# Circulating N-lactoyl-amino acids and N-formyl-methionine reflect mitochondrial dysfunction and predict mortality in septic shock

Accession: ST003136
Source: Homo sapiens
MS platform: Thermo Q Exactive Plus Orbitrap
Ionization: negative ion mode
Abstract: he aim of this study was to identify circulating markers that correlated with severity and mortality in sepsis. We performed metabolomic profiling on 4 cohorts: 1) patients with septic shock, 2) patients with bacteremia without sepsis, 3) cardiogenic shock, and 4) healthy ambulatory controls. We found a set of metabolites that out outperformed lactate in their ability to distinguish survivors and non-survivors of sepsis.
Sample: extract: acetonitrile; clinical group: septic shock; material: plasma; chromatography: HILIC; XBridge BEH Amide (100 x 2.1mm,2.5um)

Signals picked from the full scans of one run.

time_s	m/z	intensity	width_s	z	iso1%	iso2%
281	291.109	3.9e4	10	-	-	-
281	134.036	2.8e4	15	-	-	-
282	674.322	5.3e5	6	1	34	-
282	696.304	1.2e5	5	-	-	-
282	171.139	4.7e4	51	-	-	-
282	225.088	4.1e4	12	-	-	-
283	142.087	7.6e5	6	1	9	-
283	204.014	6.4e5	6	-	-	-
283	245.043	2.4e5	12	-	-	-
283	226.058	1.8e5	8	-	-	-
283	577.068	1.7e5	8	1	26	-
283	266.014	1.3e5	8	-	-	-
283	283.078	1.2e5	6	-	-	-
283	286.017	1.1e5	11	-	-	-
283	599.050	9.4e4	5	-	-	-
283	244.006	8.2e4	4	-	-	-
283	490.072	6.6e4	6	-	-	-
283	173.093	6.2e4	6	-	-	-
283	317.092	5.5e4	12	-	-	-
283	209.057	4.9e4	5	-	-	-
283	127.051	4.6e4	17	-	-	-
283	354.104	4.1e4	5	-	-	-
283	533.078	4.0e4	5	-	-	-
284	146.046	5.2e5	4	-	-	-
284	403.122	1.9e5	6	-	-	-
284	243.124	5.8e4	5	-	-	-
284	867.177	4.7e4	5	-	-	-
284	92.038	3.5e4	8	-	-	-
286	111.031	3.3e5	9	-	-	-
286	201.113	2.4e5	6	-	-	-
286	211.001	1.5e5	6	-	-	-
286	182.112	1.4e5	11	-	-	-
286	343.187	1.1e5	6	-	-	-
286	504.133	1.1e5	8	-	-	-
286	275.071	8.4e4	9	-	-	-
286	162.023	6.8e4	7	-	-	-
286	107.050	6.6e4	6	-	-	-
286	122.025	6.3e4	19	-	-	-
286	278.044	6.1e4	7	-	-	-
286	407.070	5.5e4	6	-	-	-
